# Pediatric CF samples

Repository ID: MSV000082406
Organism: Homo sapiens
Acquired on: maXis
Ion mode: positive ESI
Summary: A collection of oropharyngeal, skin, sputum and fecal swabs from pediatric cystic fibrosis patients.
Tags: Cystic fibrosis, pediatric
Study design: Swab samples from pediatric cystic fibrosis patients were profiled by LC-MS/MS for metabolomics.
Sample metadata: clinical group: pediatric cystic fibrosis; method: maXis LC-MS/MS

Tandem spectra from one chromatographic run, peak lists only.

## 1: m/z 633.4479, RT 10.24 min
633.442	100
211.091	66
631.455	18
445.346	16
631.502	14
239.145	10
307.262	10
630.493	10
333.147	9
147.113	9
229.115	8
323.255	8
217.191	7
93.066	7
277.136	7
273.257	7
142.098	7
185.091	7
202.161	6
616.248	6
409.338	6
422.342	6

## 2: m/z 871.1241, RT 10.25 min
871.131	100
233.171	81
186.121	60
157.119	56
868.708	52
175.129	49
117.087	41
563.378	33
273.186	28
554.433	26
115.072	26
621.411	26
553.420	25
737.496	25
159.135	25
465.344	25
853.585	23
244.166	23
867.561	22
447.310	22
869.152	21
270.708	21

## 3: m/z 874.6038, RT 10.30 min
874.603	100
871.625	90
871.115	89
872.127	67
186.121	54
215.140	48
233.173	44
175.129	42
244.163	40
157.120	39
273.182	38
872.610	36
679.456	34
389.253	32
621.418	29
505.331	29
117.087	28
447.290	26
302.205	22
563.376	21
291.214	21
795.540	20

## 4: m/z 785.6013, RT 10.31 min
785.606	100
184.069	83
783.595	32
309.274	31
260.236	24
588.525	20
606.534	16
261.217	16
278.244	15
167.144	14
445.230	14
370.329	12
243.205	11
277.214	9
262.221	9
133.085	8
94.059	8
473.359	8
589.535	8
328.322	7
185.073	7
146.098	7

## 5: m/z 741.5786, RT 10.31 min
741.584	100
739.568	38
184.068	19
117.086	14
603.534	13
175.132	10
739.508	8
397.382	8
621.406	7
737.507	7
389.249	6
233.171	6
438.276	6
471.383	6
161.121	6
445.272	6
186.116	5
233.119	5
309.238	5
554.370	5
157.117	5
487.303	5

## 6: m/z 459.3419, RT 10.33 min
459.343	100
366.411	11
225.120	7
85.027	6
213.131	6
231.917	6
457.342	5
398.353	5
212.234	5
150.125	5
367.410	4

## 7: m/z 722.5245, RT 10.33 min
283.259	100
233.170	54
186.119	53
184.070	48
157.117	43
175.131	40
720.542	38
117.086	37
720.614	37
719.500	34
505.333	23
438.282	21
447.294	21
251.188	20
389.251	20
621.430	18
718.485	17
99.076	17
349.253	16
563.371	14
195.135	14
680.472	14

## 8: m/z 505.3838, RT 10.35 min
505.382	100
167.084	6
291.266	6
229.170	5
193.081	4
135.118	4
410.448	4
221.109	4
311.269	4
364.284	4
502.379	4
338.094	4
246.153	3
249.161	3
184.882	3
503.449	3
503.310	3
447.366	3

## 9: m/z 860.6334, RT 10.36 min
175.129	100
233.170	68
117.089	68
157.117	39
857.663	33
407.293	30
291.219	28
349.251	24
858.554	23
858.667	23
99.074	22
215.162	22
737.526	20
115.071	20
251.182	20
365.134	20
732.539	19
159.133	18
857.579	18
389.287	17
362.275	17
541.410	16

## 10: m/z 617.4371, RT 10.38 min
617.434	100
615.420	23
333.160	16
335.181	13
332.152	8
614.583	8
179.175	6
127.077	6
333.302	6
334.166	6
365.128	6
212.102	6
195.103	6
206.083	6
614.468	6
277.210	5
411.357	5
97.096	5
361.197	5
303.178	5
234.073	5
168.028	5

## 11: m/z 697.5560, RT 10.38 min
697.559	100
695.540	38
262.249	22
167.098	8
189.159	6
415.211	4
308.262	4
289.174	4
678.510	4
539.397	3
253.191	3
694.547	3
145.094	3
347.237	3
671.440	3
203.150	3
175.078	3
263.243	3
395.375	3
311.307	3
695.598	3
123.112	3

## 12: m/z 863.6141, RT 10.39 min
175.129	100
233.174	69
117.087	55
425.310	47
447.293	35
115.072	32
861.617	31
157.118	31
291.217	28
863.622	25
204.147	24
679.460	24
407.298	22
465.337	22
137.105	21
159.137	19
556.409	16
790.597	16
349.256	15
231.154	14
299.726	14
674.514	14

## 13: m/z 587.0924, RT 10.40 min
175.127	100
447.292	98
584.454	87
389.250	84
233.174	78
505.336	57
563.370	55
291.214	48
117.087	46
585.455	43
503.317	42
380.238	39
448.292	35
99.078	34
583.454	34
317.170	31
496.821	31
313.194	26
166.123	25
137.091	25
111.075	24
387.222	24

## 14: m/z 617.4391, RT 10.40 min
617.437	100
333.163	19
331.145	8
615.432	7
614.590	6
335.187	5
311.294	5
394.353	5
307.304	5
277.219	5
615.597	4
261.142	4
336.224	4
261.176	3
291.233	3
531.435	3
459.331	3
157.102	3
115.067	3
155.068	3
377.324	3
279.234	3

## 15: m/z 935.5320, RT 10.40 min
935.539	100
117.088	5
932.710	5
933.518	5
307.263	5
510.412	5
932.651	4
334.162	4
933.732	4
619.477	4
294.061	4
309.261	4
540.905	4
931.694	4
279.232	4
293.196	4
199.095	4
399.269	4
619.390	4
725.855	4
933.701	4
297.222	4

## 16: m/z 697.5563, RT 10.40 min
697.556	100
695.540	40
262.250	13
417.216	9
397.367	7
163.145	6
154.078	6
694.521	6
95.048	6
169.121	6
253.104	6
229.218	6
117.065	5
123.111	5
477.337	5
123.090	5
133.095	5
89.054	5
239.139	5
178.113	5
128.151	5
680.717	5

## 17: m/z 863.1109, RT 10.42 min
117.087	100
175.129	98
157.121	90
291.215	66
233.174	61
115.072	49
349.257	47
215.160	41
621.421	40
159.135	37
262.191	34
505.340	30
861.599	28
447.295	28
407.296	27
848.637	27
367.269	25
465.341	23
860.573	22
309.228	21
677.444	20
563.375	20

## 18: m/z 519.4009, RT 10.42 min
235.126	100
519.405	47
233.111	25
517.376	16
217.117	12
133.096	10
516.365	9
517.330	8
333.286	7
231.095	7
137.092	7
153.028	7
186.159	7
273.220	7
236.107	7
234.113	6
237.134	6
482.366	6
181.083	5

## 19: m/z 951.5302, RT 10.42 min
951.529	100
874.105	11
873.590	8
949.527	7
948.727	6
157.121	6
874.612	6
652.347	5
117.085	4
949.595	4
244.164	4
425.306	4
679.463	4
948.599	4
949.698	3
481.254	3
603.372	3
680.453	3
677.475	3
309.273	3
321.917	3
651.349	3

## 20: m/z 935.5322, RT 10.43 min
935.532	100
469.096	6
413.042	6
740.396	5
933.735	5
411.024	4
393.008	4
143.115	4
113.096	4
467.081	3
931.649	3
151.111	3
318.171	3
687.375	3
161.127	3
396.024	3
933.506	3
933.567	3
415.815	3
768.423	3
93.066	3
309.269	3

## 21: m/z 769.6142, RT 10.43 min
769.619	100
184.070	77
199.169	52
767.573	22
283.259	22
767.521	15
709.516	14
284.262	13
709.470	13
765.600	12
608.555	12
309.274	12
121.098	12
423.366	11
766.621	11
283.176	11
767.623	11
563.535	10
163.107	10
766.549	10
768.021	10
200.170	9

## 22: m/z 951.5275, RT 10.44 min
951.531	100
874.095	9
949.572	8
949.079	7
117.090	7
949.691	6
175.129	5
948.667	5
309.277	4
873.606	4
872.605	4
206.137	4
947.629	3
299.716	3
893.579	3
331.723	3
213.145	3
227.229	3
949.767	3
511.419	3
869.171	3
436.373	3

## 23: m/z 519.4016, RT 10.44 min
235.128	100
233.113	23
519.402	22
517.391	9
146.979	8
280.260	7
235.169	7
255.203	7
447.288	6
171.132	5
235.091	5
283.220	4
337.111	4

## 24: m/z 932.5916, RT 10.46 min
469.097	100
413.035	93
525.156	88
395.023	77
581.223	47
411.015	47
393.007	40
655.296	39
526.166	28
467.079	28
841.489	28
523.146	27
414.036	25
711.354	25
470.096	21
709.339	20
599.237	20
396.017	17
524.154	17
468.083	15
656.296	14
579.203	12

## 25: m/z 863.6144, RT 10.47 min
175.129	100
233.172	74
117.087	67
291.217	50
157.119	37
115.071	37
465.339	36
425.315	32
861.610	30
863.609	28
349.254	26
357.769	21
251.188	21
159.136	21
407.299	21
674.502	20
99.074	20
328.749	20
387.237	20
558.416	18
299.732	17
367.269	17

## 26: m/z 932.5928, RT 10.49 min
413.033	100
525.160	82
395.022	68
469.097	65
393.006	33
581.218	25
467.081	25
711.356	25
411.020	23
396.024	20
470.100	18
451.087	17
523.140	17
655.295	17
526.161	16
841.499	12
579.197	12
414.040	11
582.225	10
599.233	6
842.510	6
656.296	6

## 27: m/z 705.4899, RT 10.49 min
705.488	100
365.134	58
703.491	27
366.138	22
311.290	19
703.532	17
417.223	13
309.274	12
517.391	11
421.225	11
702.568	8
419.236	7
307.266	7
223.164	7
223.130	7
229.188	7
353.409	7
546.407	6
141.122	6
485.346	6
189.115	6
635.365	6

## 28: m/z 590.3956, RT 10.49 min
590.398	100
307.182	44
563.384	41
587.431	35
389.250	27
587.547	27
447.294	25
588.544	23
505.320	21
588.574	20
317.167	18
342.218	17
273.187	17
199.165	17
157.121	15
409.264	15
117.085	15
445.271	15
496.829	14
175.125	14
438.793	13
520.396	13

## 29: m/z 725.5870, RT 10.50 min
725.585	100
199.167	41
409.265	16
621.413	14
723.560	14
496.319	13
227.124	13
723.607	13
283.259	12
99.075	11
383.354	10
574.383	10
526.689	10
505.335	10
680.464	10
506.331	10
241.210	9
486.365	9
722.542	9
200.170	9
722.455	9
331.723	8

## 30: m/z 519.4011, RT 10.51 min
235.128	100
233.112	15
236.131	14
519.409	13
517.373	10
251.123	3
153.968	3
249.141	3
85.062	3
192.105	3
217.113	3
171.135	3
473.342	3
151.110	3
248.235	2
312.930	2
237.136	2
227.201	2
337.136	2
503.408	2
221.111	2
203.096	2

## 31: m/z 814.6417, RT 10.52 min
634.574	100
635.572	65
652.583	64
184.070	62
811.621	37
814.648	26
531.322	20
812.625	19
199.168	17
636.580	17
653.599	15
812.552	15
296.255	14
157.112	13
811.566	12
261.230	11
616.568	11
654.586	11
277.192	11
421.345	11
205.151	10
293.212	10

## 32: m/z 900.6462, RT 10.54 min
175.130	100
233.170	81
117.087	78
898.665	75
302.205	65
291.211	54
897.671	52
563.371	46
262.195	44
244.164	42
679.455	39
349.255	37
299.725	34
389.248	34
185.111	34
898.158	31
616.466	31
273.181	27
157.120	27
99.075	27
737.510	25
176.135	24

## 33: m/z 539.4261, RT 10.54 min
539.428	100
282.274	46
283.282	15
121.098	12
99.041	9
119.083	8
131.082	5
281.287	5
105.070	5
163.111	5
185.138	5
481.255	5
463.300	5
163.151	4
203.146	4
147.012	4
309.329	4
161.125	4
180.143	4
366.146	4
145.094	4
173.087	4

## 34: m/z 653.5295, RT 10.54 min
337.103	100
653.527	83
338.105	39
651.512	30
411.358	22
412.365	7
650.497	6
385.240	5
189.173	5
133.110	5
131.068	4
241.154	4
337.204	4
99.077	4
163.148	4
183.098	4
233.081	4
381.342	4
422.348	4
363.258	4
133.095	3
217.155	3

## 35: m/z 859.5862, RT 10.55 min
175.129	100
117.089	57
233.172	56
857.621	55
856.602	50
856.092	49
859.576	48
855.635	39
157.121	37
215.160	36
291.216	28
159.137	28
359.206	26
447.310	22
325.210	21
383.259	21
273.181	21
621.416	20
193.121	20
417.240	19
795.568	19
293.201	18

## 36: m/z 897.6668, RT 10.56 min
175.130	100
897.668	90
157.120	71
117.088	61
894.722	54
291.215	53
186.120	53
233.175	51
447.291	50
307.262	46
389.248	38
159.134	34
621.424	33
679.466	30
895.724	29
302.206	29
349.258	26
415.808	25
367.265	25
215.165	24
505.328	24
270.705	23

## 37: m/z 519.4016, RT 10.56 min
235.128	100
519.402	39
236.131	18
233.118	10
209.109	7
219.055	6
129.084	6
403.208	6
232.137	5
251.128	5
163.114	5
517.384	5
383.244	4
516.368	4
517.334	4
143.102	4
234.113	4

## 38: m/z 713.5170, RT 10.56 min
713.511	100
709.598	16
305.242	15
711.549	12
711.482	12
262.251	12
119.083	11
227.200	10
518.485	9
645.474	9
711.593	9
710.510	9
679.527	9
431.327	9
431.238	9
257.155	8
163.104	8
161.089	7
265.173	7
211.145	7
283.263	7
415.295	7

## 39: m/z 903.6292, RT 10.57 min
903.620	100
900.145	88
901.157	60
900.657	56
901.644	51
215.141	42
899.687	37
679.463	36
273.187	36
175.129	35
186.121	30
563.392	28
902.111	26
447.293	26
795.541	26
117.090	24
561.413	24
331.228	24
244.164	22
505.341	21
302.203	20
157.100	20

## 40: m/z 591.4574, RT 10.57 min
307.188	100
591.456	31
589.416	12
589.449	12
199.161	10
588.562	9
308.193	8
320.190	7
195.096	7
409.764	6
351.216	5
438.301	5
305.166	5
137.130	5
176.134	5
496.355	5
181.127	5
204.138	5
589.729	5
135.111	5
117.086	4
109.065	4

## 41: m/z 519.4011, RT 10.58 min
235.128	100
519.403	38
233.110	7
236.130	7
517.384	5
517.424	5
517.334	5
151.100	4
144.080	3
485.342	3
153.047	3
516.401	3
179.079	3
289.213	2
85.100	2
104.068	2
191.102	2
261.141	2
269.250	2
123.086	2
95.082	2
209.113	2

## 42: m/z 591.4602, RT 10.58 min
307.185	100
591.452	47
589.444	20
199.163	13
319.182	9
227.209	9
200.165	8
303.159	8
305.252	8
107.083	7
308.197	7
305.170	7
563.380	7
589.513	7
588.566	7
275.154	6
183.098	6
589.552	6
111.112	6
135.078	6
173.139	6
184.108	6

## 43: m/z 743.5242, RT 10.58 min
741.585	100
233.172	47
157.120	40
117.088	37
505.341	31
309.279	29
291.214	28
175.129	26
184.070	25
737.508	23
337.099	23
447.291	23
539.425	21
244.169	21
415.230	20
215.151	20
741.517	19
679.460	19
563.377	18
514.362	17
738.508	16
496.329	15

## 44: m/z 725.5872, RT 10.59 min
725.587	100
722.551	21
723.567	16
283.254	16
723.464	15
514.400	11
177.112	10
249.109	9
657.448	9
721.562	8
199.174	8
459.278	8
722.643	8
267.186	7
399.240	7
443.332	7
709.533	7
188.098	7
309.202	7
147.110	6
233.170	6
447.298	6

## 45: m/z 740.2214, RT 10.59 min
175.131	100
233.174	83
737.531	48
447.290	36
291.215	36
737.481	34
117.087	33
563.384	33
738.577	32
137.103	31
157.117	31
679.452	28
115.069	28
273.181	27
292.218	25
505.330	24
173.114	23
737.639	23
101.092	22
176.130	21
409.260	20
456.323	19

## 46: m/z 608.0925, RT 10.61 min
505.329	100
606.437	68
175.127	59
447.288	59
233.171	56
215.142	55
389.247	55
115.075	53
448.295	50
117.085	44
605.440	41
496.328	34
244.166	32
408.265	28
291.215	28
503.322	28
467.314	28
495.316	24
371.239	24
186.125	23
380.248	23
313.198	22

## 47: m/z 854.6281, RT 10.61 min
854.626	100
851.705	40
117.085	35
101.091	32
308.270	31
852.611	31
850.687	30
425.304	29
175.130	25
851.551	25
157.117	25
186.117	25
528.379	23
805.528	20
851.663	20
311.223	19
553.429	19
216.926	19
737.495	19
213.108	18
395.270	17
852.721	16

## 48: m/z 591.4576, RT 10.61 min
307.188	100
199.165	33
589.444	31
319.182	28
591.459	22
588.542	18
200.170	17
227.194	13
149.053	12
337.104	10
588.447	9
177.088	9
261.152	9
105.025	9
165.089	8
199.140	8
342.221	8
589.379	8
219.979	7
233.228	7
309.235	7
139.125	7

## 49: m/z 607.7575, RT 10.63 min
605.434	100
175.130	100
233.171	95
505.337	81
563.378	79
447.290	76
389.250	70
117.086	58
115.073	53
438.782	38
561.357	31
273.190	30
605.493	30
313.192	25
197.105	23
215.164	23
314.201	21
409.261	20
157.118	20
337.099	19
601.390	19
506.337	18

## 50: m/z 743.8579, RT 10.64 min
184.071	100
233.172	81
741.575	80
175.131	77
117.087	66
505.339	63
447.292	52
157.117	47
309.272	44
737.502	44
291.210	35
679.470	33
621.419	29
115.071	27
244.166	26
157.098	24
563.376	22
215.145	21
438.289	19
234.178	18
235.157	18
331.232	17

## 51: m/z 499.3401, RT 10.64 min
499.338	100
496.417	11
243.134	10
497.402	7
244.137	7
177.163	6
261.100	6
497.364	6
150.114	5
121.056	5
365.137	4
497.263	4
215.101	4
441.218	4
239.140	4
356.153	4
467.355	4
371.348	3
158.960	3
245.122	3

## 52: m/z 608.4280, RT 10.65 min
117.087	100
505.335	64
447.291	59
389.249	54
291.213	53
563.380	46
175.129	44
605.473	40
445.274	35
233.170	35
467.302	29
387.235	27
564.380	27
503.315	24
438.279	24
115.071	24
331.203	22
313.196	21
448.292	19
605.425	19
371.241	19
157.115	19

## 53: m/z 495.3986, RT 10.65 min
495.398	100
297.274	24
163.071	23
299.271	10
105.030	7
194.030	6
296.233	6
106.034	6
97.060	6
492.410	6
199.150	6
441.212	6
159.125	6
193.111	5
227.197	5
210.139	5
252.042	5
382.273	4
312.296	4
298.279	4

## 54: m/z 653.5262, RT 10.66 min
337.102	100
653.530	35
338.107	20
401.226	14
651.515	6
411.354	3
151.110	3
147.120	3
177.160	3
239.201	2
207.130	2
362.239	2
125.057	2
227.120	2
373.232	2
363.256	2
317.209	2
339.108	2
337.230	2
373.271	2
585.413	2
143.084	2

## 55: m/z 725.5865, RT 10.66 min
725.587	100
199.168	17
723.568	15
283.259	12
284.270	12
659.448	8
722.544	7
113.053	7
309.285	7
411.391	5
159.078	5
173.132	5
327.159	5
721.569	5
182.091	5
301.221	5
621.422	5
311.229	5
117.089	5
699.341	5
721.507	5
285.268	5

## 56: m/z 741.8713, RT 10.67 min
117.087	100
175.128	96
233.172	77
186.122	76
739.563	62
291.213	58
737.507	55
389.248	49
157.117	49
447.290	45
215.144	39
505.334	35
184.070	35
563.376	32
679.461	30
115.073	29
251.183	23
331.209	23
621.422	23
99.076	22
409.262	22
273.185	21

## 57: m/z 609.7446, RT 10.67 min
609.748	100
389.251	79
447.293	56
117.087	47
505.337	46
563.373	46
186.121	44
409.263	33
175.131	31
448.292	30
331.208	29
467.307	29
342.218	25
233.173	25
564.369	23
607.481	23
313.196	23
371.235	19
115.071	18
244.162	18
158.964	17
273.159	17

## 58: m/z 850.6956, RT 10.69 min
307.259	100
850.689	25
323.262	18
309.279	15
283.261	14
848.656	12
308.263	12
279.227	11
184.070	11
847.556	11
111.112	8
333.278	8
127.146	8
133.084	7
848.609	7
533.400	7
371.217	7
159.113	6
847.659	6
553.436	6
221.145	6
305.237	6

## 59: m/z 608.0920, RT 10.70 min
563.375	100
447.293	92
505.337	84
175.130	83
233.173	70
117.090	68
389.246	65
380.243	42
448.297	40
409.261	39
115.072	39
291.213	38
186.122	36
157.117	34
605.460	31
445.273	30
215.145	30
503.320	30
273.175	29
337.096	26
313.195	25
331.210	25

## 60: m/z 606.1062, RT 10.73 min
447.296	100
563.374	90
117.088	81
175.128	62
505.336	59
389.250	53
233.171	46
215.142	40
291.214	37
115.072	37
603.449	32
448.298	29
157.116	28
506.335	23
438.284	21
302.207	21
186.123	21
503.319	20
313.198	20
409.263	20
409.764	19
496.325	17

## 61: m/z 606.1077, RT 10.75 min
447.291	100
563.374	85
175.130	80
505.334	76
389.252	72
233.172	57
117.088	55
445.274	35
186.121	33
157.121	32
603.450	32
467.306	31
291.212	30
438.291	27
380.248	25
318.171	24
448.299	23
313.195	23
176.134	22
604.468	19
390.253	19
409.266	19

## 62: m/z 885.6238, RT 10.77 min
885.619	100
157.118	76
233.175	58
883.140	52
175.130	39
883.634	25
200.116	24
115.071	22
313.722	22
882.663	21
229.138	21
291.221	19
117.087	19
227.199	15
591.373	14
377.253	12
258.160	12
337.099	12
349.250	12
273.200	11
848.626	11
823.550	11

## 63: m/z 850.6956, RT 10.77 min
307.261	100
308.265	20
309.275	15
850.692	14
323.258	12
133.083	12
324.257	7
565.415	7
289.251	7
847.661	6
413.375	6
846.632	5
133.105	5
440.351	5
325.203	5
147.114	4
283.263	4
349.294	4
272.270	4
161.114	4
195.164	4
109.100	4
